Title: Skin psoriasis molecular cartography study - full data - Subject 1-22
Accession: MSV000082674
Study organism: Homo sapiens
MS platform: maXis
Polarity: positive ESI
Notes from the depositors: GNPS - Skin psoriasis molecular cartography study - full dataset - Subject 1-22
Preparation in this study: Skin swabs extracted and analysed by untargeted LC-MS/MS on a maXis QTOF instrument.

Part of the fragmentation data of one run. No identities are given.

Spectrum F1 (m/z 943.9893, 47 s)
ProductMz & abundance \\
943.998 & 100 \\
912.287 & 22 \\
900.055 & 24 \\
869.866 & 24 \\
850.283 & 21 \\
829.977 & 24 \\
803.227 & 29 \\
790.952 & 22 \\
786.463 & 26 \\
751.062 & 26 \\
745.841 & 26 \\
698.782 & 28 \\
528.198 & 27 \\
517.968 & 33 \\
478.957 & 48 \\
354.927 & 20 \\
293.088 & 27 \\
122.078 & 39 \\

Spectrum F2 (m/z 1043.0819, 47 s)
ProductMz & abundance \\
1001.920 & 11 \\
929.529 & 17 \\
921.998 & 10 \\
902.980 & 13 \\
827.791 & 13 \\
769.524 & 11 \\
731.953 & 13 \\
729.685 & 11 \\
679.924 & 12 \\
634.101 & 11 \\
577.939 & 13 \\
543.948 & 12 \\
512.895 & 11 \\
501.149 & 12 \\
210.047 & 10 \\
124.019 & 12 \\
122.081 & 100 \\
122.045 & 11 \\

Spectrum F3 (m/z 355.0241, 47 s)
ProductMz & abundance \\
355.027 & 100 \\
353.158 & 41 \\
353.035 & 38 \\
337.010 & 64 \\
336.944 & 47 \\
328.052 & 49 \\
324.401 & 37 \\
311.035 & 98 \\
278.958 & 52 \\
267.048 & 41 \\
257.149 & 34 \\
249.031 & 38 \\
241.003 & 35 \\
197.032 & 61 \\
195.026 & 51 \\
170.991 & 45 \\
167.029 & 38 \\
144.056 & 40 \\

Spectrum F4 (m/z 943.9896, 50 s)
ProductMz & abundance \\
943.992 & 100 \\
922.028 & 33 \\
723.052 & 49 \\
692.485 & 31 \\
612.689 & 39 \\
601.892 & 26 \\
546.971 & 37 \\
537.887 & 26 \\
353.042 & 28 \\
351.144 & 38 \\
315.073 & 59 \\
280.168 & 38 \\
280.088 & 28 \\
265.019 & 27 \\
252.093 & 31 \\
215.035 & 46 \\
164.919 & 35 \\
144.056 & 27 \\

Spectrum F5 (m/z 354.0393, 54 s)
ProductMz & abundance \\
338.347 & 50 \\
311.039 & 56 \\
310.048 & 85 \\
293.029 & 66 \\
267.047 & 66 \\
243.122 & 81 \\
222.127 & 54 \\
209.043 & 68 \\
194.023 & 69 \\
181.012 & 93 \\
179.060 & 76 \\
179.028 & 63 \\
177.131 & 18 \\
140.066 & 100 \\
123.084 & 96 \\
114.970 & 62 \\
100.092 & 50 \\
96.957 & 85 \\

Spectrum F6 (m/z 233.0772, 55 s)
ProductMz & abundance \\
233.079 & 100 \\
217.103 & 60 \\
214.149 & 31 \\
200.120 & 20 \\
199.098 & 22 \\
173.082 & 53 \\
169.088 & 25 \\
156.077 & 33 \\
155.068 & 31 \\
154.092 & 30 \\
140.106 & 15 \\
132.099 & 23 \\
84.960 & 37 \\

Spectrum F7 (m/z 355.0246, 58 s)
ProductMz & abundance \\
355.026 & 67 \\
353.162 & 36 \\
351.289 & 33 \\
340.332 & 55 \\
338.354 & 42 \\
337.324 & 23 \\
337.196 & 42 \\
311.036 & 100 \\
310.026 & 29 \\
295.834 & 42 \\
293.017 & 37 \\
269.037 & 45 \\
268.057 & 50 \\
265.990 & 36 \\
243.031 & 40 \\
181.047 & 47 \\
160.998 & 38 \\
142.000 & 48 \\

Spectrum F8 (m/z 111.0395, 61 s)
ProductMz & abundance \\
103.003 & 47 \\
99.015 & 63 \\
79.015 & 100 \\
76.100 & 59 \\

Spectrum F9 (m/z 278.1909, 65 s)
ProductMz & abundance \\
269.034 & 28 \\
227.144 & 59 \\
209.178 & 66 \\
207.116 & 50 \\
205.098 & 43 \\
157.030 & 62 \\
154.072 & 100 \\
149.025 & 81 \\
101.067 & 59 \\
82.024 & 75 \\

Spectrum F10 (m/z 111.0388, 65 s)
ProductMz & abundance \\
99.530 & 100 \\
99.350 & 34 \\
98.508 & 100 \\
90.527 & 58 \\
88.021 & 62 \\

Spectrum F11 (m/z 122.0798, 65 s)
ProductMz & abundance \\
122.080 & 100 \\
106.095 & 7 \\
102.967 & 22 \\
102.033 & 37 \\
100.031 & 39 \\
97.023 & 37 \\
95.046 & 34 \\
79.015 & 40 \\

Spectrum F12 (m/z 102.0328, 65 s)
ProductMz & abundance \\
97.028 & 100 \\
88.023 & 94 \\
85.028 & 72 \\

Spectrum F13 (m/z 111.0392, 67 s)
ProductMz & abundance \\
97.031 & 72 \\
93.070 & 39 \\
88.021 & 53 \\
87.019 & 100 \\
79.015 & 58 \\

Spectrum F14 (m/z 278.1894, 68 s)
ProductMz & abundance \\
278.187 & 100 \\
268.060 & 68 \\
237.013 & 25 \\
235.165 & 37 \\
233.127 & 74 \\
227.087 & 37 \\
226.049 & 5 \\
218.104 & 42 \\
216.097 & 45 \\
213.115 & 30 \\
203.087 & 44 \\
194.979 & 36 \\
191.085 & 31 \\
183.069 & 32 \\
150.047 & 41 \\

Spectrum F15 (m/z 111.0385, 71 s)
ProductMz & abundance \\
109.035 & 65 \\
100.029 & 59 \\
98.869 & 58 \\
97.032 & 84 \\
88.021 & 100 \\

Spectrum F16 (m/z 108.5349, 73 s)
ProductMz & abundance \\
99.013 & 37 \\
98.511 & 100 \\
98.358 & 25 \\

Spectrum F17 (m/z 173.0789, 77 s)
ProductMz & abundance \\
173.080 & 47 \\
170.978 & 46 \\
156.968 & 33 \\
114.087 & 38 \\
114.061 & 28 \\
109.099 & 22 \\
109.067 & 100 \\
98.930 & 55 \\

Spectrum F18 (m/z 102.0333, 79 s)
ProductMz & abundance \\
99.534 & 49 \\
90.525 & 33 \\
88.022 & 53 \\
79.015 & 100 \\

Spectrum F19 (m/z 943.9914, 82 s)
ProductMz & abundance \\
943.990 & 100 \\
934.701 & 26 \\
924.179 & 13 \\
856.003 & 19 \\
803.937 & 18 \\
794.709 & 16 \\
767.458 & 32 \\
755.029 & 14 \\
752.518 & 11 \\
731.739 & 34 \\
708.073 & 16 \\
690.896 & 20 \\
673.079 & 6 \\
653.292 & 15 \\
619.039 & 12 \\
421.963 & 21 \\
401.059 & 19 \\
289.143 & 27 \\

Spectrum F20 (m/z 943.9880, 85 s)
ProductMz & abundance \\
943.995 & 100 \\
942.478 & 11 \\
929.953 & 24 \\
928.033 & 14 \\
864.738 & 8 \\
804.862 & 17 \\
771.003 & 12 \\
738.849 & 9 \\
719.865 & 16 \\
718.580 & 10 \\
697.821 & 15 \\
593.804 & 8 \\
533.902 & 13 \\
504.042 & 10 \\
491.958 & 13 \\
441.930 & 17 \\
353.027 & 13 \\
298.944 & 8 \\

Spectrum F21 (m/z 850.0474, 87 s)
ProductMz & abundance \\
812.743 & 31 \\
811.010 & 35 \\
808.996 & 29 \\
808.058 & 35 \\
808.002 & 100 \\
749.086 & 40 \\
743.070 & 41 \\
675.975 & 33 \\
616.465 & 39 \\
612.970 & 50 \\
564.012 & 29 \\
510.916 & 28 \\
495.952 & 36 \\
371.035 & 37 \\
332.989 & 42 \\
316.083 & 36 \\
248.915 & 38 \\
237.008 & 34 \\

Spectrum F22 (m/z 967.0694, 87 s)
ProductMz & abundance \\
922.006 & 100 \\
916.929 & 31 \\
854.852 & 29 \\
826.928 & 44 \\
734.818 & 42 \\
705.832 & 25 \\
705.040 & 43 \\
684.588 & 29 \\
677.973 & 41 \\
637.977 & 33 \\
614.950 & 34 \\
556.957 & 38 \\
534.885 & 38 \\
482.999 & 42 \\
470.904 & 57 \\
376.982 & 31 \\
321.928 & 29 \\
247.934 & 44 \\

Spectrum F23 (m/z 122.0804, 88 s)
ProductMz & abundance \\
122.082 & 58 \\
111.039 & 71 \\
105.074 & 56 \\
104.063 & 29 \\
97.100 & 14 \\
97.025 & 63 \\
91.860 & 68 \\
91.056 & 24 \\
88.021 & 100 \\
79.015 & 66 \\

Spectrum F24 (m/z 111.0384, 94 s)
ProductMz & abundance \\
111.040 & 22 \\
108.535 & 18 \\
99.530 & 26 \\
98.665 & 6 \\
98.510 & 100 \\
97.149 & 10 \\
97.029 & 19 \\
90.523 & 22 \\

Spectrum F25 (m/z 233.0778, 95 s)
ProductMz & abundance \\
233.081 & 100 \\
217.131 & 22 \\
217.106 & 60 \\
207.053 & 21 \\
199.098 & 37 \\
191.140 & 25 \\
177.094 & 28 \\
176.988 & 30 \\
173.079 & 31 \\
155.070 & 36 \\
147.083 & 22 \\
111.043 & 39 \\
109.097 & 30 \\

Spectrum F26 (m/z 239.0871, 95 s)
ProductMz & abundance \\
239.084 & 56 \\
223.088 & 48 \\
220.122 & 43 \\
193.022 & 47 \\
163.068 & 25 \\
134.094 & 43 \\
125.037 & 48 \\
109.101 & 100 \\

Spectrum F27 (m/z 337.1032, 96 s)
ProductMz & abundance \\
337.104 & 100 \\
315.974 & 20 \\
311.179 & 17 \\
225.135 & 9 \\
151.096 & 16 \\
136.077 & 23 \\
121.099 & 23 \\

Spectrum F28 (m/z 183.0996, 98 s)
ProductMz & abundance \\
183.096 & 93 \\
177.981 & 23 \\
167.106 & 15 \\
160.970 & 26 \\
160.164 & 11 \\
159.969 & 100 \\
158.986 & 16 \\
155.070 & 22 \\
144.049 & 31 \\
141.955 & 35 \\
140.955 & 17 \\
125.028 & 26 \\
123.047 & 32 \\
113.962 & 19 \\
98.966 & 20 \\
97.972 & 36 \\

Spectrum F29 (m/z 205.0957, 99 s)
ProductMz & abundance \\
188.071 & 100 \\
187.099 & 31 \\
159.092 & 10 \\
146.058 & 44 \\
143.075 & 33 \\
133.065 & 17 \\
115.076 & 27 \\

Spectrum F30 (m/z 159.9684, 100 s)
ProductMz & abundance \\
159.966 & 41 \\
141.093 & 100 \\
141.061 & 66 \\
137.987 & 31 \\
136.955 & 31 \\
118.044 & 64 \\
113.095 & 35 \\
84.956 & 14 \\

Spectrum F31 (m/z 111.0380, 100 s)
ProductMz & abundance \\
111.040 & 74 \\
100.027 & 97 \\
99.015 & 76 \\
96.008 & 82 \\
88.023 & 100 \\
87.002 & 77 \\

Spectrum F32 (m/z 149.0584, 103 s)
ProductMz & abundance \\
149.057 & 100 \\
130.007 & 40 \\
90.946 & 39 \\

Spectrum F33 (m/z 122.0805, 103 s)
ProductMz & abundance \\
122.082 & 63 \\
102.031 & 58 \\
100.034 & 75 \\
97.025 & 65 \\
91.029 & 100 \\
88.025 & 59 \\
85.961 & 63 \\
84.962 & 52 \\
84.903 & 82 \\
79.017 & 86 \\

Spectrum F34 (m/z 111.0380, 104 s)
ProductMz & abundance \\
111.039 & 58 \\
99.012 & 100 \\
97.031 & 49 \\
88.025 & 69 \\
87.001 & 52 \\
79.104 & 11 \\
79.019 & 61 \\

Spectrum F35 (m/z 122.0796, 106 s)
ProductMz & abundance \\
122.079 & 68 \\
111.039 & 44 \\
102.033 & 46 \\
100.070 & 21 \\
100.033 & 35 \\
97.025 & 46 \\
95.083 & 43 \\
91.027 & 13 \\
88.021 & 100 \\
87.902 & 33 \\
84.973 & 13 \\
81.960 & 15 \\
79.017 & 48 \\

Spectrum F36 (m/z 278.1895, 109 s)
ProductMz & abundance \\
278.189 & 100 \\
261.063 & 47 \\
245.153 & 29 \\
243.122 & 18 \\
236.096 & 49 \\
233.125 & 31 \\
229.819 & 5 \\
225.064 & 48 \\
219.150 & 36 \\
217.098 & 37 \\
207.143 & 64 \\
204.094 & 48 \\
201.047 & 35 \\
191.080 & 22 \\
157.085 & 52 \\
155.078 & 49 \\
143.120 & 31 \\

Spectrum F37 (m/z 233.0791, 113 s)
ProductMz & abundance \\
233.078 & 100 \\
218.104 & 6 \\
217.141 & 34 \\
217.108 & 52 \\
215.135 & 25 \\
199.101 & 14 \\
193.047 & 12 \\
184.115 & 13 \\
176.061 & 16 \\
173.077 & 19 \\
163.079 & 27 \\
127.075 & 24 \\
111.039 & 23 \\

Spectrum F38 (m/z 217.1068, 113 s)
ProductMz & abundance \\
201.154 & 52 \\
200.098 & 31 \\
194.946 & 26 \\
184.104 & 23 \\
183.100 & 77 \\
181.085 & 19 \\
173.080 & 100 \\
163.073 & 38 \\
153.094 & 29 \\
139.078 & 34 \\
126.011 & 25 \\
99.041 & 26 \\

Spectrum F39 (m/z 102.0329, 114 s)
ProductMz & abundance \\
98.119 & 5 \\
97.026 & 54 \\
88.025 & 100 \\
85.026 & 53 \\
79.018 & 59 \\

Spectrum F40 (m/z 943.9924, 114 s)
ProductMz & abundance \\
943.991 & 100 \\
941.758 & 20 \\
848.065 & 17 \\
792.116 & 25 \\
785.528 & 21 \\
643.014 & 31 \\
570.793 & 25 \\
555.129 & 37 \\
476.755 & 36 \\
453.950 & 20 \\
441.951 & 18 \\
431.036 & 20 \\
427.124 & 19 \\
418.954 & 23 \\
348.931 & 30 \\
315.074 & 20 \\
252.011 & 35 \\
213.121 & 16 \\

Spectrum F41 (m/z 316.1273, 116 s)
ProductMz & abundance \\
314.227 & 54 \\
283.988 & 6 \\
283.148 & 26 \\
254.269 & 18 \\
247.090 & 32 \\
238.906 & 45 \\
221.061 & 49 \\
209.082 & 45 \\
207.093 & 42 \\
176.101 & 47 \\
158.120 & 45 \\
156.000 & 62 \\
150.059 & 39 \\
149.057 & 100 \\
143.066 & 52 \\
130.973 & 42 \\
109.099 & 43 \\

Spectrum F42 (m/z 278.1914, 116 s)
ProductMz & abundance \\
278.188 & 100 \\
275.038 & 41 \\
261.130 & 48 \\
247.099 & 27 \\
237.927 & 52 \\
237.115 & 44 \\
233.129 & 44 \\
207.053 & 38 \\
203.078 & 48 \\
196.047 & 57 \\
181.816 & 5 \\
160.122 & 44 \\
155.073 & 35 \\
118.047 & 50 \\
90.974 & 43 \\

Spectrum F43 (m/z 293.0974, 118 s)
ProductMz & abundance \\
276.190 & 32 \\
275.196 & 32 \\
264.023 & 41 \\
260.155 & 29 \\
258.167 & 27 \\
250.933 & 30 \\
206.081 & 36 \\
204.091 & 30 \\
200.140 & 31 \\
178.074 & 34 \\
161.061 & 32 \\
160.099 & 41 \\
160.059 & 100 \\
158.083 & 32 \\
146.089 & 53 \\
132.063 & 68 \\
114.053 & 32 \\
83.049 & 39 \\

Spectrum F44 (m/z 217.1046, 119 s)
ProductMz & abundance \\
217.105 & 100 \\
199.097 & 22 \\
194.045 & 27 \\
183.100 & 57 \\
169.122 & 32 \\
166.088 & 26 \\
165.088 & 27 \\
153.096 & 30 \\
137.101 & 24 \\
123.076 & 19 \\
119.088 & 36 \\
116.958 & 20 \\
109.070 & 27 \\
106.048 & 21 \\

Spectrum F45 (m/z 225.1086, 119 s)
ProductMz & abundance \\
223.129 & 91 \\
209.054 & 74 \\
207.136 & 53 \\
207.079 & 74 \\
204.990 & 98 \\
200.971 & 86 \\
190.092 & 89 \\
189.128 & 50 \\
172.981 & 59 \\
167.071 & 94 \\
159.968 & 56 \\
150.100 & 55 \\
141.059 & 100 \\
128.036 & 82 \\
121.105 & 29 \\
112.957 & 80 \\
107.084 & 23 \\
99.047 & 92 \\

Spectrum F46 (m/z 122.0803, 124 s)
ProductMz & abundance \\
111.043 & 100 \\
105.000 & 82 \\
102.035 & 86 \\
97.027 & 35 \\
90.974 & 46 \\
88.024 & 92 \\

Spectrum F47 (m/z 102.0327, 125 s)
ProductMz & abundance \\
97.029 & 29 \\
90.051 & 6 \\
88.024 & 100 \\
84.962 & 67 \\

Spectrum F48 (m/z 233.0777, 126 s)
ProductMz & abundance \\
233.075 & 100 \\
218.116 & 10 \\
217.142 & 45 \\
217.106 & 48 \\
213.920 & 18 \\
210.956 & 22 \\
201.072 & 18 \\
199.093 & 19 \\
178.996 & 17 \\
174.112 & 22 \\
173.075 & 26 \\
170.955 & 12 \\
165.162 & 22 \\
158.055 & 5 \\
147.071 & 25 \\
111.083 & 20 \\
111.043 & 20 \\

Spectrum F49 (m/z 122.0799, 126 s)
ProductMz & abundance \\
122.076 & 35 \\
110.019 & 49 \\
102.969 & 32 \\
102.033 & 30 \\
100.031 & 39 \\
99.939 & 12 \\
97.027 & 94 \\
90.961 & 7 \\
88.090 & 8 \\
88.024 & 59 \\
84.960 & 23 \\
79.018 & 100 \\

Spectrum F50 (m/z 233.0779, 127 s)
ProductMz & abundance \\
218.115 & 51 \\
217.148 & 39 \\
217.103 & 100 \\
215.116 & 50 \\
209.069 & 45 \\
185.133 & 61 \\
183.107 & 55 \\
181.010 & 44 \\
173.082 & 57 \\
161.081 & 50 \\
109.101 & 74 \\

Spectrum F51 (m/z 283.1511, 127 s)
ProductMz & abundance \\
283.151 & 100 \\
265.139 & 22 \\
257.019 & 24 \\
249.241 & 19 \\
246.156 & 19 \\
240.146 & 20 \\
230.123 & 19 \\
223.096 & 38 \\
221.115 & 25 \\
218.030 & 26 \\
208.098 & 24 \\
207.104 & 25 \\
185.055 & 12 \\
178.093 & 19 \\
144.152 & 9 \\
125.097 & 25 \\
123.109 & 26 \\
111.123 & 24 \\

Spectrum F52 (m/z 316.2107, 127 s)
ProductMz & abundance \\
316.213 & 100 \\
298.178 & 36 \\
257.003 & 40 \\
249.119 & 37 \\
221.017 & 49 \\
216.123 & 48 \\
209.083 & 40 \\
194.059 & 37 \\
185.122 & 44 \\
183.048 & 47 \\
177.126 & 37 \\
168.038 & 35 \\
165.095 & 41 \\
160.069 & 38 \\
150.059 & 36 \\
149.063 & 39 \\
130.046 & 42 \\
116.046 & 47 \\

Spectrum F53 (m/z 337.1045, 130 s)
ProductMz & abundance \\
337.106 & 100 \\
321.165 & 37 \\
294.714 & 51 \\
293.964 & 41 \\
277.052 & 38 \\
253.155 & 40 \\
235.080 & 41 \\
223.049 & 62 \\
222.257 & 23 \\
222.225 & 46 \\
209.112 & 36 \\
207.067 & 35 \\
204.023 & 38 \\
182.973 & 68 \\
181.015 & 48 \\
175.023 & 48 \\
157.095 & 54 \\
137.057 & 34 \\

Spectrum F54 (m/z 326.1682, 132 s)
ProductMz & abundance \\
326.168 & 100 \\
308.164 & 14 \\
307.167 & 13 \\
291.162 & 14 \\
285.275 & 14 \\
281.163 & 17 \\
280.166 & 56 \\
278.086 & 15 \\
267.266 & 15 \\
265.161 & 14 \\
248.081 & 18 \\
211.094 & 15 \\
209.083 & 12 \\
183.099 & 15 \\
164.080 & 15 \\
133.069 & 13 \\
110.069 & 13 \\
97.025 & 13 \\

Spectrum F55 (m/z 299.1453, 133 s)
ProductMz & abundance \\
289.137 & 46 \\
283.172 & 100 \\
281.139 & 51 \\
277.072 & 97 \\
275.041 & 42 \\
268.067 & 48 \\
266.250 & 44 \\
265.179 & 52 \\
263.126 & 38 \\
243.925 & 47 \\
234.983 & 42 \\
223.126 & 41 \\
203.067 & 39 \\
168.051 & 48 \\
149.055 & 43 \\
140.993 & 36 \\
132.959 & 37 \\
89.056 & 48 \\

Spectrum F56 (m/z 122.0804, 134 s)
ProductMz & abundance \\
122.080 & 100 \\
120.046 & 35 \\
111.041 & 31 \\
105.079 & 28 \\
105.035 & 34 \\
104.067 & 18 \\
102.032 & 37 \\
97.023 & 9 \\
92.934 & 6 \\
91.026 & 50 \\
88.024 & 33 \\
84.958 & 23 \\

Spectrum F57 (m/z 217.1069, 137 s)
ProductMz & abundance \\
207.104 & 35 \\
200.194 & 27 \\
199.096 & 45 \\
199.073 & 38 \\
180.016 & 30 \\
178.024 & 40 \\
174.088 & 37 \\
166.098 & 34 \\
161.081 & 35 \\
155.105 & 31 \\
155.068 & 100 \\
153.089 & 30 \\
138.090 & 30 \\
129.057 & 43 \\
126.073 & 39 \\
112.108 & 32 \\
105.039 & 42 \\
101.057 & 32 \\

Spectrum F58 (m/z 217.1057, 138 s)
ProductMz & abundance \\
201.103 & 66 \\
199.109 & 66 \\
194.943 & 56 \\
193.044 & 69 \\
183.097 & 66 \\
181.085 & 61 \\
180.045 & 81 \\
173.079 & 100 \\
171.106 & 71 \\
157.092 & 60 \\
155.069 & 89 \\
143.058 & 91 \\
138.916 & 96 \\
125.100 & 88 \\
97.068 & 71 \\
97.053 & 93 \\
95.089 & 100 \\
89.059 & 86 \\

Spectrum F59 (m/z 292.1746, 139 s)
ProductMz & abundance \\
292.179 & 46 \\
285.125 & 35 \\
276.246 & 39 \\
276.183 & 35 \\
269.034 & 33 \\
259.123 & 32 \\
219.056 & 37 \\
212.008 & 34 \\
182.121 & 41 \\
160.060 & 100 \\
159.099 & 29 \\
132.066 & 74 \\
128.072 & 36 \\
123.038 & 29 \\
108.084 & 39 \\
107.066 & 33 \\
104.067 & 30 \\
102.055 & 33 \\

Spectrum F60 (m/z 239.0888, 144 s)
ProductMz & abundance \\
239.089 & 100 \\
232.985 & 2 \\
230.120 & 9 \\
229.120 & 6 \\
223.135 & 5 \\
221.121 & 6 \\
221.058 & 2 \\
206.810 & 2 \\
205.130 & 9 \\
201.196 & 4 \\
193.124 & 5 \\
177.099 & 5 \\
176.103 & 7 \\
173.192 & 2 \\
163.144 & 5 \\
153.099 & 6 \\
135.111 & 7 \\
83.087 & 8 \\

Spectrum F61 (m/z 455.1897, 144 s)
ProductMz & abundance \\
455.188 & 18 \\
435.227 & 12 \\
426.923 & 14 \\
349.050 & 14 \\
323.127 & 12 \\
321.222 & 16 \\
269.099 & 11 \\
241.145 & 13 \\
240.089 & 12 \\
239.088 & 100 \\
225.106 & 10 \\
197.000 & 12 \\
196.064 & 17 \\
183.070 & 11 \\
175.036 & 13 \\
157.047 & 18 \\
137.106 & 13 \\
133.049 & 18 \\

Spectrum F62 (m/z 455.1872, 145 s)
ProductMz & abundance \\
413.350 & 18 \\
365.146 & 12 \\
332.181 & 18 \\
330.050 & 16 \\
326.179 & 13 \\
267.088 & 18 \\
251.128 & 13 \\
247.062 & 14 \\
241.142 & 19 \\
240.093 & 23 \\
239.126 & 13 \\
239.087 & 100 \\
221.118 & 12 \\
208.110 & 12 \\
193.052 & 16 \\
192.026 & 16 \\
151.042 & 15 \\
139.047 & 12 \\

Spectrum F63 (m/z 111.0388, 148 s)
ProductMz & abundance \\
100.031 & 77 \\
99.011 & 99 \\
96.008 & 85 \\
88.027 & 100 \\

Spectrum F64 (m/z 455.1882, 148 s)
ProductMz & abundance \\
410.972 & 19 \\
360.119 & 19 \\
287.109 & 20 \\
279.088 & 17 \\
255.062 & 21 \\
251.115 & 17 \\
241.143 & 20 \\
241.092 & 19 \\
240.088 & 37 \\
239.089 & 100 \\
231.086 & 18 \\
226.896 & 18 \\
211.091 & 20 \\
209.080 & 22 \\
186.067 & 19 \\
173.096 & 27 \\
122.078 & 26 \\
115.044 & 21 \\

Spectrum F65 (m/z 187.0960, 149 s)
ProductMz & abundance \\
187.094 & 100 \\
175.026 & 63 \\
171.098 & 49 \\
169.083 & 31 \\
159.968 & 45 \\
153.089 & 35 \\
152.080 & 39 \\
151.076 & 37 \\
141.088 & 39 \\
125.104 & 51 \\
123.113 & 53 \\
123.080 & 50 \\
118.025 & 53 \\
117.962 & 37 \\
99.079 & 28 \\
95.083 & 73 \\

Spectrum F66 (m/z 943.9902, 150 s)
ProductMz & abundance \\
943.991 & 100 \\
873.664 & 48 \\
794.171 & 48 \\
747.129 & 44 \\
699.156 & 38 \\
674.549 & 45 \\
609.186 & 55 \\
605.306 & 36 \\
544.153 & 45 \\
527.166 & 40 \\
525.073 & 38 \\
434.066 & 38 \\
345.168 & 45 \\
341.231 & 35 \\
293.143 & 43 \\
269.090 & 42 \\
253.142 & 38 \\
253.082 & 45 \\

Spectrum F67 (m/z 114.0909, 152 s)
ProductMz & abundance \\
114.090 & 100 \\
91.936 & 36 \\

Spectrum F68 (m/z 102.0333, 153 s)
ProductMz & abundance \\
100.037 & 64 \\
90.877 & 10 \\
88.024 & 100 \\
79.019 & 44 \\

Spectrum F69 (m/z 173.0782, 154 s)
ProductMz & abundance \\
173.076 & 100 \\
170.044 & 47 \\
167.101 & 36 \\
161.011 & 41 \\
157.084 & 38 \\
155.071 & 31 \\
151.010 & 30 \\
140.043 & 39 \\
137.055 & 46 \\
121.059 & 38 \\
109.101 & 39 \\
89.028 & 58 \\
82.082 & 41 \\

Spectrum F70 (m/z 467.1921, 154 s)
ProductMz & abundance \\
467.189 & 100 \\
452.191 & 16 \\
447.198 & 20 \\
420.180 & 17 \\
377.237 & 19 \\
302.076 & 17 \\
283.138 & 17 \\
281.137 & 27 \\
267.149 & 16 \\
261.072 & 21 \\
251.126 & 16 \\
249.891 & 22 \\
241.102 & 17 \\
233.085 & 24 \\
219.103 & 23 \\
193.085 & 19 \\
153.128 & 16 \\
139.040 & 18 \\

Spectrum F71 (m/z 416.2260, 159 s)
ProductMz & abundance \\
416.226 & 100 \\
399.217 & 17 \\
379.225 & 23 \\
271.060 & 20 \\
239.112 & 14 \\
233.079 & 18 \\
217.122 & 14 \\
216.121 & 35 \\
202.102 & 36 \\
193.141 & 15 \\
169.078 & 14 \\
165.100 & 19 \\
160.066 & 15 \\
152.063 & 16 \\
133.079 & 18 \\
124.119 & 15 \\
123.114 & 19 \\
95.052 & 17 \\

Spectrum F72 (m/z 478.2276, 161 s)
ProductMz & abundance \\
461.333 & 57 \\
459.269 & 55 \\
427.140 & 62 \\
381.147 & 60 \\
315.119 & 84 \\
265.155 & 65 \\
239.088 & 83 \\
229.153 & 54 \\
220.102 & 59 \\
220.067 & 56 \\
217.110 & 63 \\
199.093 & 53 \\
181.045 & 97 \\
151.086 & 60 \\
150.079 & 100 \\
149.095 & 85 \\
125.057 & 53 \\
122.083 & 71 \\

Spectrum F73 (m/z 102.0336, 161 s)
ProductMz & abundance \\
102.035 & 53 \\
91.022 & 48 \\
88.020 & 100 \\

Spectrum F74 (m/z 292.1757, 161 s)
ProductMz & abundance \\
277.127 & 44 \\
275.972 & 29 \\
270.164 & 33 \\
270.069 & 53 \\
257.102 & 37 \\
256.159 & 48 \\
255.062 & 36 \\
251.131 & 33 \\
249.106 & 47 \\
237.112 & 36 \\
231.109 & 28 \\
231.017 & 41 \\
203.099 & 36 \\
160.060 & 100 \\
158.086 & 37 \\
132.065 & 46 \\
122.085 & 41 \\
115.038 & 28 \\
